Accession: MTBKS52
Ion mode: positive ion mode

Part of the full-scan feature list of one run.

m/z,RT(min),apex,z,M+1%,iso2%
407.166,3.85,4.2e1,-,-,-
393.207,3.85,3.2e1,-,-,-
728.217,3.86,2.9e1,-,-,-
409.179,3.87,5.2e1,-,-,-
634.054,3.87,4.9e1,-,-,-
186.960,3.87,2.0e1,-,-,-
585.123,3.88,2.8e1,-,-,-
207.140,3.89,1.7e1,-,-,-
1145.295,3.90,5.3e1,-,-,-
548.154,3.90,4.9e1,-,-,-
1183.251,3.90,4.3e1,-,-,-
1152.299,3.90,1.9e1,-,-,-
850.144,3.91,3.1e1,-,-,-
1199.218,3.91,2.1e1,-,-,-
618.059,3.92,3.3e1,-,-,-
625.160,3.92,2.1e1,-,-,-
385.132,3.92,3.8e1,-,-,-
169.050,3.92,2.7e1,-,-,-
896.149,3.93,1.9e1,-,-,-
434.265,3.93,1.3e1,-,-,-
667.082,3.94,4.2e1,-,-,-
333.034,3.94,1.6e1,-,-,-
545.041,3.95,3.8e1,-,-,-
1222.310,3.95,3.5e1,-,-,-
1243.290,3.95,3.3e1,-,-,-
666.097,3.95,3.3e1,-,-,-
662.076,3.95,1.5e1,-,-,-
627.153,3.96,4.1e1,-,-,-
649.109,3.96,3.6e1,-,-,-
640.766,3.98,3.3e1,-,-,-
186.964,3.98,2.9e1,-,-,-
436.175,3.98,2.6e1,-,-,-
128.954,3.99,3.5e1,-,-,-
557.255,4.00,3.3e1,-,-,-
111.020,4.01,2.8e1,-,-,-
334.142,4.01,1.9e1,-,-,-
139.024,4.01,1.6e1,-,-,-
207.142,4.02,2.7e1,-,-,-
442.128,4.03,6.0e1,-,-,-
191.142,4.03,5.9e1,-,-,-
411.198,4.03,5.3e1,-,-,-
371.205,4.03,3.7e1,-,-,-
186.959,4.03,2.6e1,-,-,-
141.960,4.03,3.5e1,-,-,-
227.165,4.03,2.3e1,-,-,-
263.137,4.03,2.3e1,-,-,-
610.262,4.03,2.2e1,-,-,-
432.270,4.04,3.6e1,-,-,-
661.312,4.04,1.8e1,-,-,-
155.070,4.04,1.8e1,-,-,-
272.115,4.06,5.1e1,-,-,-
111.979,4.06,2.0e1,-,-,-
452.224,4.07,5.4e1,-,-,-
1151.287,4.08,4.7e1,-,-,-
618.063,4.08,3.8e1,-,-,-
549.144,4.08,1.6e1,-,-,-
475.288,4.09,2.7e1,-,-,-
431.255,4.10,2.8e1,-,-,-
925.191,4.10,2.5e1,-,-,-
788.236,4.11,2.3e1,-,-,-
362.053,4.11,1.5e1,-,-,-
436.016,4.12,4.1e1,-,-,-
322.178,4.13,5.1e1,-,-,-
304.159,4.13,3.0e1,-,-,-
431.097,4.14,4.9e1,-,-,-
471.090,4.14,5.6e1,-,-,-
774.187,4.16,1.6e1,-,-,-
603.107,4.17,4.6e1,-,-,-
619.072,4.18,5.6e1,-,-,-
1130.311,4.18,5.2e1,-,-,-
1185.239,4.18,3.0e1,-,-,-
310.040,4.18,2.0e1,-,-,-
591.607,4.19,3.4e1,-,-,-
1184.216,4.19,3.3e1,-,-,-
665.073,4.19,2.6e1,-,-,-
604.097,4.19,1.3e1,-,-,-
331.546,4.19,1.3e1,-,-,-
563.206,4.20,4.7e1,-,-,-
580.139,4.20,1.3e1,-,-,-
159.102,4.21,6.1e1,-,-,-
375.127,4.22,4.9e1,-,-,-
611.148,4.22,3.1e1,-,-,-
665.247,4.22,2.8e1,-,-,-
391.101,4.22,1.8e1,-,-,-
335.138,4.22,1.5e1,-,-,-
634.219,4.23,4.1e1,-,-,-
548.227,4.24,1.7e1,-,-,-
186.957,4.27,2.7e1,-,-,-
463.118,4.27,2.0e1,-,-,-
341.141,4.28,2.9e1,-,-,-
449.100,4.29,2.8e1,-,-,-
757.217,4.29,2.3e1,-,-,-
331.152,4.29,1.7e1,-,-,-
533.158,4.29,1.4e1,-,-,-
690.085,4.30,1.7e1,-,-,-
647.091,4.30,1.6e1,-,-,-
635.112,4.30,1.5e1,-,-,-
552.308,4.30,5.5e1,-,-,-
599.370,4.30,4.2e1,-,-,-
1246.250,4.30,3.8e1,-,-,-
1839.392,4.30,2.4e1,-,-,-
1227.288,4.30,2.4e1,-,-,-
646.087,4.30,1.6e1,-,-,-
614.131,4.31,1.8e1,-,-,-
594.618,4.32,2.8e1,-,-,-
435.223,4.32,2.1e1,-,-,-
945.151,4.32,1.3e1,2,177,-
611.155,4.36,2.1e1,-,-,-
186.958,4.38,2.6e1,-,-,-
111.984,4.38,1.9e1,-,-,-
202.092,4.40,4.9e1,-,-,-
536.234,4.40,2.4e1,-,-,-
197.082,4.41,5.9e1,-,-,-
755.177,4.41,4.8e1,-,-,-
406.053,4.41,2.3e1,-,-,-
518.219,4.41,1.9e1,-,-,-
813.118,4.41,1.7e1,-,-,-
472.033,4.41,1.6e1,-,-,-
761.199,4.41,3.7e1,-,-,-
773.215,4.42,2.1e1,-,-,-
786.199,4.43,2.9e1,-,-,-
843.136,4.43,1.3e1,-,-,-
819.194,4.44,5.1e1,1,56,-
1271.336,4.44,5.0e1,-,-,-
801.188,4.44,4.7e1,-,-,-
663.127,4.44,3.0e1,-,-,-
576.137,4.44,1.8e1,-,-,-
421.063,4.44,1.5e1,-,-,-
842.126,4.44,1.3e1,-,-,-
219.104,4.45,4.7e1,-,-,-
545.198,4.45,3.3e1,-,-,-
840.121,4.45,2.8e1,-,-,-
141.958,4.47,2.6e1,-,-,-
209.083,4.48,2.2e1,-,-,-
759.183,4.48,1.3e1,-,-,-
248.971,4.48,1.3e1,-,-,-
197.122,4.49,1.6e1,-,-,-
736.739,4.50,3.5e1,3,94,-
155.033,4.50,1.8e1,-,-,-
128.952,4.53,4.7e1,-,-,-
802.216,4.53,3.0e1,-,-,-
514.898,4.53,2.2e1,-,-,-
110.017,4.53,1.3e1,-,-,-
145.932,4.53,1.3e1,-,-,-
654.148,4.54,2.8e1,-,-,-
777.079,4.54,2.3e1,-,-,-
332.219,4.55,5.7e1,-,-,-
577.155,4.55,2.7e1,-,-,-
580.169,4.56,2.7e1,-,-,-
564.347,4.56,1.5e1,-,-,-
593.207,4.57,4.1e1,-,-,-
158.005,4.57,1.6e1,-,-,-
455.099,4.58,2.5e1,-,-,-
112.014,4.58,1.7e1,-,-,-
788.205,4.59,3.0e1,-,-,-
147.048,4.59,2.2e1,-,-,-
186.957,4.61,3.2e1,-,-,-
461.766,4.62,5.3e1,-,-,-
370.241,4.63,4.3e1,-,-,-
462.260,4.63,1.8e1,-,-,-
611.158,4.64,1.9e1,-,-,-
369.119,4.66,2.6e1,-,-,-
560.171,4.66,1.9e1,-,-,-
559.159,4.67,5.4e1,-,-,-
1063.386,4.67,4.2e1,-,-,-
193.089,4.67,2.5e1,-,-,-
312.123,4.68,6.0e1,-,-,-
594.142,4.68,1.9e1,-,-,-
217.091,4.68,1.3e1,-,-,-
609.183,4.68,4.7e1,-,-,-
577.147,4.69,4.8e1,-,-,-
360.154,4.70,2.8e1,-,-,-
522.211,4.70,2.4e1,-,-,-
423.128,4.70,2.3e1,-,-,-
545.196,4.71,5.8e1,-,-,-
229.980,4.71,1.6e1,-,-,-
165.056,4.72,5.1e1,-,-,-
589.187,4.72,3.4e1,-,-,-
735.900,4.74,2.5e1,-,-,-
595.163,4.76,5.3e1,-,-,-
112.960,4.76,1.5e1,-,-,-
344.253,4.78,3.1e1,-,-,-
625.183,4.78,2.7e1,-,-,-
361.053,4.78,1.8e1,-,-,-
158.004,4.79,1.4e1,-,-,-
552.216,4.79,1.5e1,-,-,-
186.955,4.80,2.7e1,-,-,-
577.150,4.81,4.6e1,-,-,-
186.961,4.81,3.0e1,-,-,-
411.200,4.81,1.9e1,-,-,-
115.966,4.82,1.8e1,-,-,-
112.016,4.83,1.8e1,-,-,-
154.993,4.83,1.3e1,-,-,-
758.017,4.85,3.2e1,-,-,-
855.136,4.85,5.8e1,1,50,23
833.194,4.85,3.6e1,-,-,-
417.168,4.85,3.0e1,-,-,-
796.124,4.87,3.6e1,-,-,-
165.057,4.87,3.6e1,-,-,-
1533.401,4.88,3.5e1,-,-,-
